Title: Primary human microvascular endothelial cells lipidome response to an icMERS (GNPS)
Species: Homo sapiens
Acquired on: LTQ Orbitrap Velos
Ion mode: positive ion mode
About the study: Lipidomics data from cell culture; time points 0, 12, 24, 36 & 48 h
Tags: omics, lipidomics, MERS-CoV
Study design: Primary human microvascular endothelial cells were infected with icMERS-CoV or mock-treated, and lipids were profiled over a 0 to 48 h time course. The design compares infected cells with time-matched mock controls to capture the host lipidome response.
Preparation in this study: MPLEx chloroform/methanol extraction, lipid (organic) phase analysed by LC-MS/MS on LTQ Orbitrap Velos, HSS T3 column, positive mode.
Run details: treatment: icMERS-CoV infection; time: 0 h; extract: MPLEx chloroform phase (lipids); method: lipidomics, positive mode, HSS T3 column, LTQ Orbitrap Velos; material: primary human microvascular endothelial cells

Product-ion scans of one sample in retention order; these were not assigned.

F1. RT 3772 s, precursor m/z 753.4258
361.3428	23
362.3467	26
364.2338	50
365.3475	34
389.3968	16
390.4048	22
392.3177	86
393.2509	77
611.6621	18
612.7426	60
696.6526	39
697.6595	21
735.4909	100
736.5884	33

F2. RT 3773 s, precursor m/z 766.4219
91.0631	5
184.0731	83
236.2370	8
264.2694	14
294.3148	100
295.3182	83
296.3195	10
311.6734	5
323.3365	6
337.3137	5
518.1757	5
533.4865	5
533.8583	6
750.5822	7

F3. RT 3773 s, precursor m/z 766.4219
184.0863	27
294.3526	41
295.3411	43
340.4208	13
482.4804	14
493.5939	14
581.7902	23
586.6655	27
625.6001	100
710.3392	22
723.6028	61
731.8548	13
748.7852	52
749.6116	24

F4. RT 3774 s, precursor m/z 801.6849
184.0607	100
185.0233	12
617.5929	1
659.6317	2
660.6666	4
661.6327	21
783.7714	3
784.7021	19

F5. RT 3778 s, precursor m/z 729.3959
333.4064	10
334.3793	19
335.2953	22
340.2458	8
341.9146	22
351.3657	42
352.4013	74
353.3661	83
354.4081	20
355.3525	10
671.7828	7
710.9225	17
711.8708	100
712.5081	58

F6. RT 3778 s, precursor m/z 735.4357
184.0890	81
185.1755	6
265.1951	1
322.0209	81
361.4317	34
377.9886	1
379.3972	100
380.1757	2
661.8632	1
675.7545	1
679.7608	1
716.3204	3
717.0441	7
718.3712	99

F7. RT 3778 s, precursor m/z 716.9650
109.1009	9
123.1156	9
138.1061	4
173.2168	4
184.0729	100
319.8566	4
340.3923	10
341.3980	10
348.0720	4
447.8107	4
661.4854	5
674.1945	5
685.1651	5
698.6937	8

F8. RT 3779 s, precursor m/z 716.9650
184.1212	25
575.6829	15
656.8120	11
657.6954	7
658.7434	6
659.7105	6
660.7321	6
661.6472	28
671.9290	6
680.7736	14
681.7222	10
698.8124	100
699.7693	81
700.5981	8

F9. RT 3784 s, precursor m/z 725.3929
251.2871	1
263.2499	1
340.0411	29
350.2719	3
351.3590	100
706.5886	3
708.3313	73

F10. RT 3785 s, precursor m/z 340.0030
104.0161	2
121.0189	2
124.0223	1
130.9911	14
196.9826	5
216.9888	1
218.9844	3
230.0198	1
263.0105	2
276.0421	22
340.0041	100

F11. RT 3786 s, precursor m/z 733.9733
184.0677	100
185.0928	4
591.8344	2
592.6764	11
645.8188	1
659.8402	1
673.6926	3
675.6922	3
677.6674	2
687.8259	2
697.8919	2
715.7919	10
716.7612	3
717.8065	1

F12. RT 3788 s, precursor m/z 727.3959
183.1832	3
237.1102	4
263.2589	2
335.3772	20
340.0719	22
341.1035	9
342.0487	17
351.3851	100
352.4257	48
353.4301	49
707.8511	2
708.7541	8
709.8801	33
710.5162	90

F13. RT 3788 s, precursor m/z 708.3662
110.9211	3
137.8913	3
184.0730	100
185.0766	24
186.0779	4
266.2835	4
339.3263	9
351.2811	3
495.2627	10
523.2209	3
551.3273	27
571.1279	4
607.3893	37
663.4526	11

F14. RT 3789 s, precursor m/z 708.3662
184.0601	18
185.1326	4
333.3666	4
339.4086	6
351.3676	12
645.6852	4
648.6702	4
651.6181	3
652.5816	5
663.4767	100
673.7975	7
689.7786	11
690.6747	29
691.6019	16

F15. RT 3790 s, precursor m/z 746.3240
184.0900	76
364.3940	2
365.3775	2
378.3683	3
379.3935	3
392.3820	2
393.3698	3
407.3652	2
604.6761	6
605.6766	100
685.8685	1
727.7537	8
728.7837	6
729.7910	1

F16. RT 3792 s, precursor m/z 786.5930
184.0551	55
368.3625	3
393.3115	3
394.2998	3
395.3447	2
624.6490	3
643.6746	9
644.6757	27
645.6346	100
646.2422	3
749.6252	3
750.6497	4
767.7938	3
768.7545	4

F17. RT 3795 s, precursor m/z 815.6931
184.0705	100
185.0276	14
186.0697	3
629.7966	2
630.6601	20
674.8043	3
797.8044	18

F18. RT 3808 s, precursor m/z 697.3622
309.3383	19
310.3300	8
311.2972	96
312.3078	20
323.3420	100
339.9359	34
637.7077	4
639.6230	4
640.7288	7
641.5884	49
661.7997	5
678.7276	32
679.8080	94
680.4714	78

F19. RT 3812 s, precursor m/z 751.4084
184.0368	7
339.9991	12
371.0314	5
373.0234	5
377.3508	10
390.2659	4
552.1841	4
566.2319	4
594.2488	5
608.2789	5
650.2740	5
695.6037	5
732.9408	6
734.3626	100

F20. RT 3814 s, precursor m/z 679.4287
511.3175	2
567.3275	25
619.7811	2
622.0846	3
623.4100	100
643.6426	1
660.7545	4
661.7225	10
662.5500	4

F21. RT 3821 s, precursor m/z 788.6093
184.0627	100
185.0504	3
237.0918	1
309.2737	1
310.2403	2
311.3035	2
312.3350	1
603.5446	36
647.6248	45
769.7603	3
770.7631	7
771.6489	1

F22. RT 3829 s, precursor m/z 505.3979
109.1045	7
137.1695	6
235.2567	4
323.3195	6
351.4253	6
365.3884	7
379.4459	6
393.4024	6
421.2889	5
447.6803	6
449.5086	5
486.5807	4
487.5632	100
488.5620	14

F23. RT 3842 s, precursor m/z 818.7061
98.9838	1
104.1067	1
124.9996	5
184.0731	100
185.0765	32
186.0773	23
187.0807	3

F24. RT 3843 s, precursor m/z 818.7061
184.0619	100
185.0320	37
186.0336	26
187.0579	3
633.7410	5
759.7156	2
760.6849	2
775.6228	2
798.7014	2
800.0981	3
800.7892	36
801.9218	1

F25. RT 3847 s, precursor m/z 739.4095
235.2765	1
340.0384	25
347.3416	31
365.3743	100
593.7156	5
608.8209	2
614.7275	7
615.8112	7
619.7508	3
641.7332	2
683.6489	2
719.6186	1
720.7858	7
722.3146	61

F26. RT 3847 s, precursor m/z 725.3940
333.3258	28
340.0110	25
351.3646	100
364.2202	6
365.3334	5
508.6141	2
538.5771	3
594.7993	2
651.6744	2
669.0699	3
669.7194	9
706.1754	3
706.9626	21
708.2021	89

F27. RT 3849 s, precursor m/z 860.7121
309.2946	21
387.3123	18
389.3053	4
446.3297	7
472.3864	29
474.3835	95
475.4058	6
498.5096	5
500.4035	8
523.5669	7
547.5622	6
675.6912	5
719.6948	100
842.7496	21

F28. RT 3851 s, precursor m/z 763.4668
184.0280	24
185.0777	3
322.0502	18
388.4768	1
389.4093	38
407.3881	100
578.5465	7
620.6616	4
621.7139	16
622.6578	15
665.6439	2
743.7597	1
744.9362	4
746.3038	35

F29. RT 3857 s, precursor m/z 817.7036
184.0777	100
185.1116	26
186.1163	7
799.8332	27

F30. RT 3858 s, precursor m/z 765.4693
321.9541	16
323.0849	12
324.0810	15
389.4794	27
390.4278	15
391.4438	30
407.4099	89
408.4124	48
409.4104	67
580.4362	19
619.5934	11
641.6608	10
746.9623	11
748.3027	100

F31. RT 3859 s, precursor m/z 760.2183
149.0444	18
184.0729	100
221.0838	17
281.0504	35
282.0504	12
283.0479	14
299.0610	21
301.0579	11
341.0165	16
343.0148	11
355.0690	15
357.0668	12
415.0357	13
417.0335	18

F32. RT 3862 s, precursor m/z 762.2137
149.0447	12
184.0731	100
185.0766	10
221.0841	8
281.0506	13
282.0510	8
283.0478	17
299.0612	8
301.0583	10
343.0151	11
357.0672	9
361.0255	9
417.0348	11
419.0327	6

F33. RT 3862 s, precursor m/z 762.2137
184.0578	61
281.0245	43
282.0630	33
283.0488	63
285.0242	17
431.1066	49
432.0849	24
433.0816	29
504.2056	20
505.1132	70
506.1155	48
507.1035	74
620.6556	100
621.6136	38

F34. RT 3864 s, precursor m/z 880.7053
184.0654	100
185.0078	25
186.0328	7
593.6035	3
594.6127	2
696.9364	1
697.7747	1
739.6959	4
768.8281	1
821.7141	1
837.4283	1
861.9135	2
862.8568	3

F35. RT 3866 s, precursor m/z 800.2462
184.0554	100
185.1478	4
615.6581	5
616.7184	4
645.7618	6
657.8720	5
658.6841	34
659.6727	44
739.7798	6
740.6456	39
741.7067	12
763.8759	3
781.7762	37
782.7358	23

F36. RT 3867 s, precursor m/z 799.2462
184.0448	69
185.1472	5
615.6878	13
616.7329	6
618.7477	4
643.6058	7
657.6623	57
658.6723	28
738.6403	8
739.6417	100
740.6458	40
741.7256	3
780.7841	14
781.7635	26

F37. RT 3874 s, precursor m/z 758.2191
147.0652	19
149.0445	57
221.0839	51
225.0426	29
239.0944	15
281.0504	100
299.0610	74
326.9651	13
341.0169	71
344.9756	17
355.0692	46
359.0276	51
415.0357	57
429.0877	20

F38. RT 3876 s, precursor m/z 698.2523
147.0655	13
149.0446	44
167.0551	5
207.0321	22
209.0111	5
221.0841	100
225.0427	59
239.0946	31
281.0506	39
295.1025	32
299.0612	28
313.1135	3
355.0696	8
369.1212	14

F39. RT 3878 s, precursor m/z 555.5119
145.0978	8
173.0918	28
201.1191	100
202.1737	8
217.0869	4
219.1386	10
243.2326	6
261.2645	4
536.7987	4
537.5848	14
538.5413	12

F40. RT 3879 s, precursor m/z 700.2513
147.0652	18
149.0446	62
207.0321	21
221.0840	100
222.0846	27
223.0805	32
225.0426	61
226.0428	18
227.0387	18
239.0945	31
281.0506	34
283.0477	17
295.1026	25
299.0611	22

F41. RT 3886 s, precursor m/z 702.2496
221.0876	27
222.0676	20
223.0893	30
295.1330	17
296.0954	17
297.0972	33
369.1590	12
370.1096	13
371.1175	38
372.1103	18
373.1194	24
445.1423	12
683.7554	25
685.0702	100

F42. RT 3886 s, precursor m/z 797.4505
104.1064	2
124.9995	3
184.0730	100
185.0765	4
252.2685	1
253.2717	2
264.2678	16
265.2712	13
266.2740	3
423.4180	3
614.6219	2

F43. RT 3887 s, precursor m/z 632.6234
95.0851	7
97.1007	3
109.1009	5
121.1009	4
135.1167	3
252.2683	12
253.2718	12
264.2682	91
265.2713	100
266.2747	25
282.2787	22
283.2820	21
284.2844	5
613.6095	5

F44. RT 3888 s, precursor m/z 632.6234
265.3096	43
266.2970	8
282.3190	5
283.3472	5
293.3555	1
408.3985	1
409.4594	2
601.7120	13
602.7115	9
613.7213	100
614.6673	62

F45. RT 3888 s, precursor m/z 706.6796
184.0590	89
407.4600	11
565.6373	12
579.4530	23
580.4594	77
601.5319	18
630.6884	58
643.8310	11
648.7242	100
661.8351	12
671.7240	14
688.1146	20
688.8591	92
689.7488	58

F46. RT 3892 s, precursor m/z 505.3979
123.1312	12
137.1735	7
219.1831	5
253.3020	4
281.3512	6
299.3689	9
393.4433	4
447.4429	5
449.5370	7
458.4221	6
469.6597	6
473.5442	4
487.4966	100
488.4629	10

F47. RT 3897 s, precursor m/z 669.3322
95.0851	1
109.1009	2
123.1163	2
311.2948	2
312.2976	1
340.0063	1
501.3486	4
557.4103	100
613.4732	93

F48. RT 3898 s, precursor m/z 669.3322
295.2697	4
340.0184	2
557.4672	8
613.5171	100
614.2297	3
650.7947	4
651.7020	6
652.4824	6

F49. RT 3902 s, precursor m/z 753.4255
263.0898	2
340.0478	22
340.6599	1
359.9576	1
361.4038	34
378.1624	2
379.4359	100
380.1138	3
697.7233	1
733.6631	2
735.1438	4
736.3731	41

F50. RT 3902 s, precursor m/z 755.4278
263.2431	3
277.2715	4
340.0805	14
341.0570	6
342.0236	17
361.3648	36
362.4388	19
363.3985	25
379.4197	95
380.4077	64
381.4265	84
735.6812	3
736.7043	8
738.3005	100

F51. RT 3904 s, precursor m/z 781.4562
389.3459	3
390.3207	6
391.3200	2
392.3644	10
393.4012	5
420.4220	2
639.6778	62
640.6597	100
656.6462	3
721.6391	2
737.5909	3
762.6671	5
763.7741	11
764.5242	5

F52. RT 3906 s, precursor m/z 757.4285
342.0652	17
343.0690	13
362.4445	22
363.4214	40
364.4109	9
379.3761	37
380.3573	66
381.3651	100
382.3922	17
383.4131	15
721.8809	7
738.6385	15
739.6740	65
740.4152	75

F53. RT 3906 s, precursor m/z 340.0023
91.0080	1
104.0160	2
105.0240	1
121.0189	2
124.0226	1
130.9911	14
168.9881	1
196.9828	5
216.9889	1
218.9847	3
230.0203	1
263.0108	2
276.0422	22
340.0041	100

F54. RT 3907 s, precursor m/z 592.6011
95.0850	8
97.1004	5
104.1064	4
109.1006	7
111.1163	5
123.1166	7
137.1320	5
265.2518	10
295.2984	10
298.3085	4
326.3365	3
564.6058	78
574.5909	11
592.5967	100

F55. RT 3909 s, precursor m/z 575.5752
267.2148	15
281.2154	15
295.2771	14
309.2726	18
323.2589	18
337.2771	17
351.3363	19
365.3635	17
379.3369	13
393.3764	14
407.3809	17
421.3671	13
449.3692	15
557.5252	100

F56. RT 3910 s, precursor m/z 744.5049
123.1166	4
184.0730	100
265.2500	3
330.7385	3
346.2773	4
386.8697	3
418.7673	3
481.4361	3
518.1573	3
592.7148	3
603.5303	29
667.7903	3
726.7371	4

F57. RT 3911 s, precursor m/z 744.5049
184.1097	19
364.3600	2
461.3461	3
473.2324	3
490.4759	3
602.4861	2
603.5931	100
604.3228	5
684.7032	5
686.8688	4
708.9624	3
725.7598	10
726.8503	43
727.7007	5

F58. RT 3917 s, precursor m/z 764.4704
95.0852	4
109.1009	3
184.0730	100
185.0767	22
186.0769	11
279.3120	3
294.3138	4
322.0140	7
358.7424	3
418.8538	3
681.0977	3

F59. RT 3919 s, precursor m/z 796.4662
184.0457	59
309.2925	11
477.4706	11
496.4771	9
497.4826	14
522.5749	10
551.5769	42
579.6182	12
615.8304	10
655.6573	100
739.7130	10
777.9128	14
778.8109	32
779.6868	17

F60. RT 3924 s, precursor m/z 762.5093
184.0641	100
185.1407	12
281.0753	4
393.4118	8
535.7338	6
577.6158	98
621.7126	24
701.8452	5
702.8345	11
718.0238	4
727.8088	18
743.8809	8
744.8459	28
745.7538	25

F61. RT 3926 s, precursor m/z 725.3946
333.3301	22
339.9420	25
351.3349	100
364.2590	14
365.2396	11
513.3140	4
515.4797	5
539.4180	5
613.3619	5
651.5522	5
669.5392	77
706.7625	12
707.6993	55
708.4336	51

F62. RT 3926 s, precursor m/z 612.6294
95.0849	3
97.0644	4
97.1008	3
109.1009	4
111.1164	3
115.0751	22
121.1007	2
123.1164	3
125.1320	2
151.1478	2
262.2525	100
264.2681	5
357.0656	2
368.3878	2

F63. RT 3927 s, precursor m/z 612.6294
141.0669	2
169.2051	3
191.1968	2
262.3034	100
264.3002	6
355.2825	3
356.1646	3
357.1862	5
547.6061	4
559.7816	2
577.6835	3
594.0670	2
594.7526	11
595.6301	6

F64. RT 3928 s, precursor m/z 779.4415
184.0616	6
339.9688	14
371.0502	14
372.0845	7
373.0146	7
405.4221	10
580.1967	5
594.3391	6
622.2166	5
654.6762	5
664.2713	5
744.7620	5
760.7549	7
762.3677	100

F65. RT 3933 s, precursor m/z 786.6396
184.0974	6
294.3620	2
313.3314	10
364.3259	9
392.3186	77
393.0453	2
395.3832	23
420.3979	2
423.4391	4
439.4171	1
474.4172	100
645.7079	7
768.7012	26

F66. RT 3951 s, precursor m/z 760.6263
95.0850	2
109.1009	2
124.9996	3
184.0730	100
294.3149	2
313.2733	19
350.3777	2
364.2606	1
369.3354	22
392.2917	3
397.3668	10
448.3542	3

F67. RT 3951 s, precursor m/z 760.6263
184.0664	41
313.2801	13
364.2950	39
369.3505	24
392.3051	95
397.3901	13
420.3493	4
448.3790	100
476.4285	2
619.6784	11
724.8177	2
741.9889	9
742.7708	49
743.7357	2

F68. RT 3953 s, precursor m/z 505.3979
111.1520	6
137.1596	15
193.2477	12
207.2368	6
267.2517	5
306.3463	13
351.4102	9
379.4604	7
449.4959	5
459.4994	7
469.5507	6
486.5171	7
487.5420	100
488.5802	9

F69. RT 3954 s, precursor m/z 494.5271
439.2773	94
476.4734	100

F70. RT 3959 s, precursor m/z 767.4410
340.0134	16
365.4432	11
375.3648	39
393.3691	100
493.5232	3
626.5616	4
634.6796	2
647.7346	4
669.6315	4
709.6918	2
711.6168	13
748.8103	8
749.8318	28
750.4871	24

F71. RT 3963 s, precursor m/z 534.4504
268.2773	23
284.2834	67
308.3020	7
436.4653	9
450.4348	10
476.5835	12
478.5399	7
490.5304	7
492.5469	11
498.4714	9
504.5999	8
515.9109	17
516.5717	100
517.5693	31

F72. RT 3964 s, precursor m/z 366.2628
149.1835	12
226.1559	14
233.2290	12
251.1823	15
296.3332	30
302.3679	12
306.3083	12
309.2519	13
311.3504	24
321.3683	16
324.3699	16
348.3962	100
349.3233	87
350.0829	11

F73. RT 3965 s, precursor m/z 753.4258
265.3145	2
340.1161	17
379.3658	100
380.1965	1
390.3788	1
392.1674	2
393.4702	2
613.4691	1
622.8525	1
696.6136	4
697.6934	7
734.8213	4
736.2737	49
736.9232	1

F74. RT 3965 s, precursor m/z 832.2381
149.0446	32
184.0731	99
185.0766	13
221.0840	49
225.0426	18
239.0945	16
281.0506	50
285.0090	23
299.0612	35
341.0171	27
355.0695	100
359.0277	19
400.9841	14
415.0361	24

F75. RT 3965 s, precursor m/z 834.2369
149.0447	55
184.0731	27
221.0842	70
225.0428	26
239.0948	22
281.0508	57
283.0478	21
285.0090	24
299.0616	43
341.0171	25
355.0696	100
356.0700	51
357.0672	73
417.0340	20

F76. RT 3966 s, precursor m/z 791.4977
184.0690	4
321.9670	24
322.9877	6
417.4874	18
418.4512	46
435.4184	39
436.4373	100
605.5661	4
606.6047	7
607.5911	27
651.6740	7
773.8468	6
774.8003	12
775.5035	26

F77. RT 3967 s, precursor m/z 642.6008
204.1015	8
370.3664	10
371.3697	35
372.3748	27
426.4312	9
427.4325	33
428.4352	35
488.5917	5
510.5627	9
511.5636	38
586.4448	21
608.6518	6
624.6566	6
642.6071	100

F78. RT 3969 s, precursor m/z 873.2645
184.1130	32
185.1056	10
599.7010	7
687.7515	66
688.6791	100
785.9708	8
812.9844	11
813.8713	20
814.8424	14
815.8853	7
829.8026	9
854.8667	66
855.8208	41
856.6057	9

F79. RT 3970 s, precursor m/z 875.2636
184.1320	14
488.5574	29
489.5601	15
601.5023	51
688.9514	13
689.7517	35
690.7204	100
815.2131	17
815.9280	29
816.8592	23
829.8947	13
831.0366	12
856.8903	36
857.8746	77

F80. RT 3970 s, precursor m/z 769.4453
184.0291	17
375.4124	35
376.4602	24
393.4097	84
394.4319	38
395.4244	73
467.4965	23
468.5284	19
628.6088	73
712.6439	29
713.6711	19
750.7491	43
751.8031	100
752.5433	66

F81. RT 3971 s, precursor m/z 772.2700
147.0655	13
149.0447	44
167.0552	6
184.0732	12
207.0322	20
221.0842	100
222.0845	7
225.0427	55
239.0947	31
281.0507	39
295.1027	25
299.0613	26
355.0697	11
369.1213	10

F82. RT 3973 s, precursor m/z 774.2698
147.0653	18
149.0445	53
184.0730	39
207.0320	20
221.0839	100
222.0844	26
223.0805	26
225.0426	57
239.0944	31
281.0505	31
282.0508	13
283.0476	15
295.1026	22
299.0613	25

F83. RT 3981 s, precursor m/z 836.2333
149.0447	14
184.0730	100
221.0834	14
222.0839	5
223.0805	6
281.0504	10
283.0474	9
299.0616	6
301.0581	9
355.0697	14
356.0687	11
357.0665	23
358.0668	8
417.0301	5

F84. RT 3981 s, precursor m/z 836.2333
184.0246	5
355.1063	8
356.0841	9
357.0803	16
358.1261	9
359.1727	5
361.2545	11
474.4393	9
476.4482	100
651.7011	21
776.7079	4
793.7220	6
818.0583	5
818.8077	17

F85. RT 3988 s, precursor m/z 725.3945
333.3772	30
340.0543	29
351.3471	100
361.3622	5
364.2625	17
365.2841	9
594.7834	10
667.8129	9
668.6712	6
669.6149	26
697.7529	4
706.9717	14
707.9327	61
708.5488	42

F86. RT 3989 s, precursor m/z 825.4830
98.9840	1
124.9994	4
184.0730	100
185.0765	8
186.0763	1
264.2679	1
587.2905	5
643.3559	4
657.3662	3
713.4307	24
769.4930	15

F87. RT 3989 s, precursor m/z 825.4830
184.0696	6
451.4580	60
452.1313	2
643.4851	1
699.5422	4
713.4607	2
765.7515	2
766.7257	3
767.8026	2
769.5807	24
807.1879	9
808.4299	100

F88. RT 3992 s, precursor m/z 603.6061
365.3488	10
379.3766	10
393.3762	10
407.3748	11
421.4091	12
435.4149	12
449.4805	11
463.4505	13
477.5127	13
491.5395	9
505.5299	11
519.5198	15
567.6364	10
585.6561	100

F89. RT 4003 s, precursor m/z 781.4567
291.3174	1
293.3320	1
339.9779	18
389.4157	43
392.3544	2
406.7927	9
407.4227	100
424.4348	1
725.6332	4
746.7643	1
763.0382	3
764.2695	37

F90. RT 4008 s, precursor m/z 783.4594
263.3230	3
340.0826	23
341.0616	11
342.0578	13
389.3778	39
391.4081	34
407.4099	100
408.4866	54
409.4164	80
410.1095	4
481.5458	2
764.3463	7
765.7703	26
766.4695	70

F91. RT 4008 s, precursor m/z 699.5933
167.1372	1
251.3060	1
269.3275	6
325.2756	1
357.3163	52
375.3103	15
385.3344	2
411.4315	1
429.3442	100
447.3310	3
641.9028	1
681.6328	58
